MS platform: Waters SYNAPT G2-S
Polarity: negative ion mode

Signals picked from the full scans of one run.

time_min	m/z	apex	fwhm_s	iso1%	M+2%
8.71	689.246	4.4e3	13	-	-
8.71	421.188	4.3e3	5	-	-
8.71	249.113	4.1e3	4	-	-
8.71	460.237	4.1e3	9	-	-
8.71	541.229	3.8e3	9	-	-
8.71	440.206	3.8e3	12	-	-
8.71	390.066	3.5e3	17	-	-
8.71	247.134	3.4e3	10	-	-
8.71	687.229	3.4e3	4	-	-
8.72	551.261	2.3e4	5	-	-
8.72	417.249	2.3e4	7	24	-
8.72	515.206	1.9e4	8	27	38
8.72	431.229	1.9e4	5	-	-
8.72	368.118	1.2e4	6	-	-
8.72	225.149	1.2e4	4	-	-
8.72	665.247	1.2e4	10	37	-
8.72	374.164	1.2e4	5	-	-
8.72	162.022	5.9e3	5	-	-
8.72	618.260	3.8e3	9	-	-
8.74	401.218	1.5e4	11	21	-
8.74	303.196	1.4e4	7	-	-
8.74	304.122	9.7e3	6	-	-
8.74	351.159	9.6e3	9	-	-
8.74	291.160	8.8e3	4	-	-
8.74	181.032	8.2e3	12	-	-
8.74	316.123	7.5e3	5	-	-
8.74	493.171	7.1e3	5	-	-
8.74	398.165	6.5e3	13	-	-
8.74	337.039	6.1e3	17	-	-
8.74	426.162	5.8e3	6	-	-
8.74	684.189	5.0e3	51	-	-
8.74	348.149	4.8e3	8	-	-
8.74	469.207	4.3e3	25	-	-
8.74	423.203	4.1e3	4	-	-
8.76	200.128	3.1e4	5	-	-
8.76	343.155	2.6e4	5	33	-
8.76	671.258	2.5e4	8	32	-
8.76	281.212	1.3e4	6	-	-
8.76	541.213	1.0e4	5	-	-
8.76	463.161	9.9e3	9	-	-
8.76	193.035	8.8e3	8	-	-
8.76	333.149	8.6e3	5	-	-
8.76	579.243	8.4e3	14	-	-
8.76	367.140	8.4e3	10	-	-
8.76	693.240	7.0e3	9	-	-
8.76	366.104	6.0e3	7	-	-
8.76	548.220	5.6e3	5	-	-
8.76	331.155	5.6e3	14	-	-
8.76	333.101	4.5e3	19	-	-
8.76	419.206	3.5e3	9	-	-
8.78	335.223	2.1e4	6	-	-
8.78	377.158	2.0e4	7	-	-
8.78	519.224	1.9e4	8	36	-
8.78	521.240	1.1e4	7	-	-
8.78	214.033	7.8e3	7	-	-
8.78	282.171	7.7e3	5	-	-
8.78	313.117	7.5e3	8	-	-
8.78	321.207	5.7e3	5	-	-
8.78	244.043	5.5e3	20	-	-
8.78	296.098	5.3e3	11	-	-
8.78	315.090	4.9e3	35	-	-
8.78	323.185	4.2e3	8	-	-
8.80	429.213	2.8e4	24	27	-
8.80	340.123	2.3e4	9	-	-
8.80	329.061	1.8e4	5	-	-
8.80	1025.479	1.7e4	6	53	-
8.80	449.183	1.5e4	6	-	-
8.80	379.085	1.5e4	8	19	-
8.80	367.213	1.5e4	6	-	-
8.80	1009.482	7.4e3	11	-	-
8.80	283.171	7.3e3	6	-	-
8.80	401.126	5.9e3	7	-	-
8.80	553.340	5.2e3	5	-	-
8.80	358.169	5.1e3	25	-	-
8.80	311.223	4.8e3	5	-	-
8.80	492.197	4.4e3	16	-	-
8.80	337.202	3.6e3	6	-	-
8.80	348.092	3.3e3	7	-	-
8.82	513.229	2.9e4	5	25	-
8.82	559.218	2.6e4	11	30	-
8.82	335.187	2.2e4	6	-	-
8.82	317.106	1.9e4	31	19	-
8.82	557.244	1.9e4	6	31	-
8.82	463.199	1.6e4	7	-	-
8.82	377.181	1.5e4	5	-	-
8.82	589.208	1.5e4	6	-	-
8.82	284.178	1.5e4	6	-	-
8.82	441.213	1.4e4	24	-	-
8.82	367.050	1.3e4	11	24	-
8.82	701.288	1.0e4	4	-	-
8.82	299.202	1.0e4	5	-	-
8.82	551.187	7.6e3	11	-	-
8.82	633.163	6.2e3	6	-	-
8.82	211.134	4.0e3	17	-	-
8.82	167.143	3.8e3	15	-	-
8.82	353.070	3.5e3	15	-	-
8.84	315.001	2.5e4	12	15	9
8.84	421.098	1.7e4	10	24	-
8.84	529.208	1.6e4	7	-	-
8.84	465.182	1.2e4	10	-	-
8.84	227.129	1.2e4	6	-	-
8.84	279.197	1.0e4	4	-	-
8.84	292.122	7.1e3	14	-	-
8.84	371.186	6.7e3	12	-	-
8.84	265.144	5.5e3	9	-	-
8.84	272.096	5.4e3	9	-	-
8.84	183.138	4.2e3	32	-	-
8.84	487.163	4.1e3	9	-	-
8.84	383.189	3.4e3	19	-	-
8.86	517.222	2.6e4	4	-	-
8.86	464.185	2.2e4	5	-	-
8.86	549.234	1.8e4	4	31	-
8.86	679.262	1.5e4	5	28	-
8.86	985.484	1.4e4	3	-	-
8.86	539.205	1.2e4	5	-	-
8.86	625.289	8.2e3	7	-	-
8.86	601.200	7.9e3	4	-	-
8.86	497.199	7.2e3	6	-	-
8.86	418.222	6.0e3	11	-	-
8.86	403.234	5.8e3	5	-	-
8.86	427.234	3.5e3	5	-	-
8.86	1043.432	3.5e3	7	-	-
8.87	332.154	1.0e4	5	-	-
8.87	993.455	8.9e3	4	-	-
8.87	461.217	8.0e3	9	-	-
8.87	545.241	5.7e3	4	-	-
8.87	457.187	5.3e3	11	-	-
8.87	229.088	4.0e3	8	-	-
8.87	320.154	3.3e3	16	-	-
8.89	475.234	1.7e4	6	31	-
8.89	417.250	1.3e4	5	-	-
8.89	364.181	1.2e4	12	-	-
8.89	991.474	1.2e4	4	-	-
8.89	329.118	1.0e4	10	-	-
8.89	235.101	7.2e3	21	-	-
8.89	299.132	6.7e3	32	-	-
8.89	289.145	6.2e3	4	-	-
8.89	465.250	4.2e3	13	-	-
8.89	429.178	4.1e3	5	-	-
8.89	939.406	3.8e3	10	-	-
8.89	831.385	3.8e3	6	-	-
8.89	435.167	3.7e3	15	-	-
8.89	827.296	3.4e3	9	-	-
8.91	611.183	3.0e4	11	29	11
8.91	247.101	2.8e4	45	15	-
8.91	591.156	2.2e4	6	41	-
8.91	1023.463	1.8e4	6	55	-
8.91	549.189	1.8e4	12	29	-
8.91	538.304	1.6e4	4	-	-
8.91	1021.443	1.4e4	11	48	-
8.91	805.315	9.5e3	6	-	-
8.91	451.235	9.0e3	5	-	-
8.91	983.472	8.7e3	4	-	-
8.91	492.262	8.0e3	8	-	-
8.91	1045.447	7.9e3	4	-	-
8.91	843.399	5.8e3	4	-	-
8.91	263.005	5.7e3	17	-	-
8.91	891.294	5.6e3	4	-	-
8.91	410.191	4.8e3	17	-	-
8.91	1019.432	4.7e3	8	-	-
8.91	576.208	3.9e3	9	-	-
8.91	515.088	3.8e3	52	-	-
8.91	807.326	3.8e3	10	-	-
8.92	199.079	2.1e4	5	-	-
8.92	224.129	2.0e4	5	-	-
8.92	328.123	1.5e4	4	-	-
8.92	343.156	1.5e4	5	-	-
8.92	743.240	1.3e4	6	37	-
8.92	417.214	1.3e4	15	-	-
8.92	455.176	1.1e4	4	-	-
8.92	565.266	1.0e4	6	35	-
8.92	597.203	8.7e3	6	-	-
8.92	727.281	5.9e3	6	-	-
8.92	350.105	5.9e3	4	-	-
8.92	1042.421	5.2e3	4	-	-
8.92	1027.486	4.1e3	17	-	-
8.92	625.160	3.5e3	4	-	-
8.92	813.228	3.3e3	4	-	-
8.94	399.203	2.5e4	5	23	-
8.94	401.125	2.4e4	5	-	-
8.94	330.139	2.1e4	5	-	-
8.94	345.156	1.7e4	6	-	-
8.94	851.461	1.4e4	5	51	-
8.94	617.230	7.0e3	4	-	-
8.94	162.022	6.5e3	5	-	-
8.94	352.122	5.1e3	10	-	-
8.94	865.437	4.0e3	9	-	-
8.94	521.240	3.7e3	8	-	-
8.94	863.423	3.3e3	12	-	-
8.96	989.422	2.8e4	4	53	30
8.96	362.165	2.3e4	9	22	-
8.96	297.150	1.9e4	5	-	-
8.96	246.117	1.8e4	4	-	-
8.96	829.383	1.6e4	4	-	-
8.96	315.160	1.0e4	6	-	-
8.96	529.222	8.6e3	4	-	-
8.96	727.209	7.4e3	4	-	-
8.96	351.055	7.2e3	12	-	-
8.96	253.123	6.6e3	13	-	-
8.96	442.220	5.4e3	38	-	-
